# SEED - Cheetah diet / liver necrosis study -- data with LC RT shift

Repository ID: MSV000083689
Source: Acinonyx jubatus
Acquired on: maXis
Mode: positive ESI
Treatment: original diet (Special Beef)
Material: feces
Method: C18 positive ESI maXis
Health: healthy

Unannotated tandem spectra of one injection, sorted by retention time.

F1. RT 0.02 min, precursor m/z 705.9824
top, >60% at m/z 644.0106.
high, 25-60% at m/z 705.9869.
mid, 5-25% at m/z 685.9712	645.0125	622.0281	603.0201	602.0221	582.0310	84.9595.

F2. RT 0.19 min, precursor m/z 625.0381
top, >60% at m/z 622.0284.
mid, 5-25% at m/z 623.0312	540.0062.
low, <5% at m/z 558.0166	477.9882.

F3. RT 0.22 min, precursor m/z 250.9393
top, >60% at m/z 84.9605.
mid, 5-25% at m/z 214.9171	176.9384	163.0290	158.9275	145.0177	140.9174	105.0036	102.9705	86.9934.

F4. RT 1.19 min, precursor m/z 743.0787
top, >60% at m/z 644.0085.
mid, 5-25% at m/z 645.0118	210.0502	122.0562.
low, <5% at m/z 646.0117	643.9276	578.1483.

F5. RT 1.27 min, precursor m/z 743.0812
top, >60% at m/z 644.0093.
mid, 5-25% at m/z 645.0166	210.0511	122.0578.
low, <5% at m/z 123.0619.

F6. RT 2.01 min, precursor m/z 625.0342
top, >60% at m/z 622.0287.
mid, 5-25% at m/z 623.0316	540.0066.
low, <5% at m/z 558.0184	477.9897.

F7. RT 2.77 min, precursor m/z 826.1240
top, >60% at m/z 622.0294.
high, 25-60% at m/z 188.0703.
mid, 5-25% at m/z 623.0309	205.0970.
low, <5% at m/z 189.0756.

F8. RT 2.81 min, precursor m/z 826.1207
top, >60% at m/z 622.0285.
high, 25-60% at m/z 188.0710.
mid, 5-25% at m/z 623.0323	205.0981.
low, <5% at m/z 146.0611.

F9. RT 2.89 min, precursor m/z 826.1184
top, >60% at m/z 622.0282.
high, 25-60% at m/z 188.0706.
mid, 5-25% at m/z 623.0327	205.0972	189.0744.

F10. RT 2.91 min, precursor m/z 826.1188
top, >60% at m/z 622.0299.
high, 25-60% at m/z 188.0711.
mid, 5-25% at m/z 623.0328	205.0976.
low, <5% at m/z 189.0746.

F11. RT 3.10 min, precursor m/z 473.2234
top, >60% at m/z 223.0715	195.0764.
mid, 5-25% at m/z 322.1384	294.1449	224.0751	196.0809	116.0708.
low, <5% at m/z 232.1452	213.0887	122.0609.

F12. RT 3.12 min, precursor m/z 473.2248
top, >60% at m/z 223.0715	195.0766.
mid, 5-25% at m/z 322.1396	294.1450	224.0741	196.0792	116.0708.
low, <5% at m/z 232.1433	213.0888.

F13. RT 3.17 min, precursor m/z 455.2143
top, >60% at m/z 223.0715	195.0768.
mid, 5-25% at m/z 294.1443	224.0742	196.0797	116.0714.
low, <5% at m/z 322.1396	232.1446	213.0870.

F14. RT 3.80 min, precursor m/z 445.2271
top, >60% at m/z 216.1383.
high, 25-60% at m/z 185.0975	184.0905.
mid, 5-25% at m/z 402.2422	401.2372	342.1631	217.1419	202.1224	201.1147	188.1066.

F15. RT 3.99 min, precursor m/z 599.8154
top, >60% at m/z 181.0502.
high, 25-60% at m/z 207.0658	86.0977.
mid, 5-25% at m/z 200.1043	187.1441	167.0701	143.1170	136.0786	120.0818	110.0702.

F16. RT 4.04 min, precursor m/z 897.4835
top, >60% at m/z 897.4805	522.2684.
high, 25-60% at m/z 670.3383	669.3361	423.1992.
mid, 5-25% at m/z 709.4099	523.2693	494.2753	481.2544	235.1183.

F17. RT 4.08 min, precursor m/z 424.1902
top, >60% at m/z 180.1019.
mid, 5-25% at m/z 303.1693	181.1043	124.0756.
low, <5% at m/z 329.2090.

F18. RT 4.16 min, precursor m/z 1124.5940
top, >60% at m/z 1124.5931	700.3246	683.3005	215.1406.
high, 25-60% at m/z 910.4654	701.3286	425.2760.
mid, 5-25% at m/z 684.3056	601.2601	584.2379.

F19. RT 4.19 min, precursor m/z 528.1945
top, >60% at m/z 505.1790.
high, 25-60% at m/z 506.1839	487.1697.
mid, 5-25% at m/z 523.1888	507.1813	503.1599	488.1696	427.1452	409.1377	214.9529.

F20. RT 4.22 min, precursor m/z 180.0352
top, >60% at m/z 165.0117	137.0170.
mid, 5-25% at m/z 180.0373	166.0080	139.0146	93.0442.
low, <5% at m/z 138.0173	97.9694.

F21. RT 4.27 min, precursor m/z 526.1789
top, >60% at m/z 503.1624.
high, 25-60% at m/z 485.1508.
mid, 5-25% at m/z 505.1629	504.1646	486.1561	423.2056	405.1949	387.1858.
low, <5% at m/z 487.1508	467.1421.

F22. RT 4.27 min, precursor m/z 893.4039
top, >60% at m/z 331.2268.
high, 25-60% at m/z 349.2372.
mid, 5-25% at m/z 350.2419	332.2308	313.2171	271.2064.
low, <5% at m/z 283.2046.

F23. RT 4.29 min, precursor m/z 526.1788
top, >60% at m/z 503.1643.
high, 25-60% at m/z 504.1668	485.1527.
mid, 5-25% at m/z 521.1752	487.1577	486.1576	467.1442	405.1957	387.1881	214.9535.

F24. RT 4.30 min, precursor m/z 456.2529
top, >60% at m/z 235.1203.
high, 25-60% at m/z 334.1878	243.1704	207.1232	161.0935.
mid, 5-25% at m/z 423.1983	322.1517	166.0603	110.0719	70.0662.

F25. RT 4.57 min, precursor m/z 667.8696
top, >60% at m/z 229.1549.
mid, 5-25% at m/z 230.1574	214.1180	211.1436	197.1275	183.1497	169.1336	70.0680.
low, <5% at m/z 407.2578	259.1054.

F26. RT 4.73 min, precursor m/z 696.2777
top, >60% at m/z 696.2727.
mid, 5-25% at m/z 535.2232	534.2210	518.2542	273.0747.
low, <5% at m/z 680.3084	536.2289	519.2564	500.2473	497.0821.

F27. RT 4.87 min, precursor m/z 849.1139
top, >60% at m/z 464.2837.
high, 25-60% at m/z 271.0621.
mid, 5-25% at m/z 597.0715	580.0659	579.0631	465.2835	363.0448	345.0303	339.2713	327.0171.

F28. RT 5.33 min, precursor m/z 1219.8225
top, >60% at m/z 389.2695	353.2485.
high, 25-60% at m/z 407.2799	390.2725	371.2589.
mid, 5-25% at m/z 814.5550	813.5510	408.2834	354.2517	335.2383.

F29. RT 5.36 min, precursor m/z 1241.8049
top, >60% at m/z 429.2617.
high, 25-60% at m/z 430.2672.
mid, 5-25% at m/z 1239.6635	836.5280	835.5389	447.2799	427.2473	389.2685	289.0946	173.0832.

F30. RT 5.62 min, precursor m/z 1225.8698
top, >60% at m/z 373.2748.
high, 25-60% at m/z 817.5829	374.2779	355.2642.
mid, 5-25% at m/z 818.5865	799.5725	391.2853	356.2676.
low, <5% at m/z 819.5891	800.5762.

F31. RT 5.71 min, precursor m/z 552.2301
top, >60% at m/z 529.2152	511.2041	493.1944	413.2380	395.2264.
high, 25-60% at m/z 512.2067	494.1973	431.2495	414.2401.
mid, 5-25% at m/z 530.2177.

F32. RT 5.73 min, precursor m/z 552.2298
top, >60% at m/z 529.2153	511.2035	493.1918	413.2369	395.2274.
high, 25-60% at m/z 512.2067	431.2489.
mid, 5-25% at m/z 547.2236	530.2209	414.2395.

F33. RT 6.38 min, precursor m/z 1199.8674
top, >60% at m/z 415.2829.
high, 25-60% at m/z 416.2867.
mid, 5-25% at m/z 808.5789	807.5750	433.2935	413.2671.
low, <5% at m/z 434.2972	417.2896.

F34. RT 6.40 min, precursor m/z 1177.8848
top, >60% at m/z 357.2796.
high, 25-60% at m/z 358.2832.
mid, 5-25% at m/z 786.5956	785.5927	375.2899	339.2698.
low, <5% at m/z 376.2938	359.2862.

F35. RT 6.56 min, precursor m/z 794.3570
top, >60% at m/z 794.3594.
mid, 5-25% at m/z 735.3314	734.3367	674.3238	614.2893	352.2267	292.2006.
low, <5% at m/z 736.3351	675.3205	199.0984.

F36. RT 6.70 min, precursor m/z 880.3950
top, >60% at m/z 880.3895.
mid, 5-25% at m/z 822.3898	821.3892	820.3711	760.3668	700.3263	378.2473	318.2232	155.0718.
low, <5% at m/z 379.2468.

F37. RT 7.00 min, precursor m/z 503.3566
top, >60% at m/z 503.3564	501.3554.

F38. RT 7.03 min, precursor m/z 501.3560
top, >60% at m/z 501.3553.
low, <5% at m/z 499.3315.

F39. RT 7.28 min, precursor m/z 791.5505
top, >60% at m/z 451.2744.
high, 25-60% at m/z 791.5507	433.2626	415.2505.
mid, 5-25% at m/z 453.2780	452.2770	434.2686	416.2546.
low, <5% at m/z 451.1852	399.3243.

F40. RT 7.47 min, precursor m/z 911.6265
top, >60% at m/z 911.6283.
low, <5% at m/z 639.4894	345.2377	339.2165.

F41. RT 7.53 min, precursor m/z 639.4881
top, >60% at m/z 357.2314	339.2227.
high, 25-60% at m/z 375.2431	321.2133.
mid, 5-25% at m/z 639.4886	376.2496	375.2042	358.2380	345.2406	340.2228.

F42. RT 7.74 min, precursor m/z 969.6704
top, >60% at m/z 969.6714.
low, <5% at m/z 969.4538.

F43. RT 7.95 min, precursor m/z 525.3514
top, >60% at m/z 525.3502.
low, <5% at m/z 159.1144.

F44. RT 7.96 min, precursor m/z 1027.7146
top, >60% at m/z 1027.7117.
mid, 5-25% at m/z 1027.6097.

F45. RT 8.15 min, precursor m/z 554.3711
top, >60% at m/z 554.3717.
low, <5% at m/z 551.6282	311.2955.

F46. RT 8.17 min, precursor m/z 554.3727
top, >60% at m/z 554.3712.
low, <5% at m/z 551.8706	447.2888	331.2085.

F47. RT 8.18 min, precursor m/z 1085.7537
top, >60% at m/z 1085.7603.
low, <5% at m/z 1085.6348.

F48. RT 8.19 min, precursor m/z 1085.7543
top, >60% at m/z 1085.7532.
low, <5% at m/z 1085.6510.

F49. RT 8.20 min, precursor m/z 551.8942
top, >60% at m/z 389.2491.

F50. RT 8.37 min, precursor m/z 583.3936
top, >60% at m/z 583.3939.
low, <5% at m/z 558.0220.

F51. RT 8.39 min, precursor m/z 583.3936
top, >60% at m/z 583.3919.
low, <5% at m/z 563.3890	558.0120	506.3575	447.2962	389.2559	175.1309	82.9454.

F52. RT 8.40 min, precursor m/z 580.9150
top, >60% at m/z 447.2926	337.2745.
high, 25-60% at m/z 563.3979	313.1969.

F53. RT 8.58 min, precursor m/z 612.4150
top, >60% at m/z 612.4141.

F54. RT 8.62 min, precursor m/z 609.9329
top, >60% at m/z 563.3706	505.3325	389.2477.
high, 25-60% at m/z 175.1343	99.0825.

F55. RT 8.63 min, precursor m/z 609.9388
top, >60% at m/z 505.3303	447.2957	389.2541	331.2061.

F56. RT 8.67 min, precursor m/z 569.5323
top, >60% at m/z 569.5345.
mid, 5-25% at m/z 552.5227	551.5256	317.2519	313.2938.
low, <5% at m/z 299.2448	115.9649	99.0631.

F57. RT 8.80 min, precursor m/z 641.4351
top, >60% at m/z 641.4348.
mid, 5-25% at m/z 171.0138.
low, <5% at m/z 625.5754	505.3358	407.3025	392.3061	391.3076	389.2513	137.0086	121.0152.

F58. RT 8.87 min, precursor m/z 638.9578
top, >60% at m/z 505.3405	429.2772	331.2066.

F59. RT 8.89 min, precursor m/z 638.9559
top, >60% at m/z 391.3022.

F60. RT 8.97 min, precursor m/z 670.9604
top, >60% at m/z 670.9583.
mid, 5-25% at m/z 447.2862	419.3394	392.3087	391.3051	171.0165.
low, <5% at m/z 508.4335	389.2542	137.0112	122.0166.
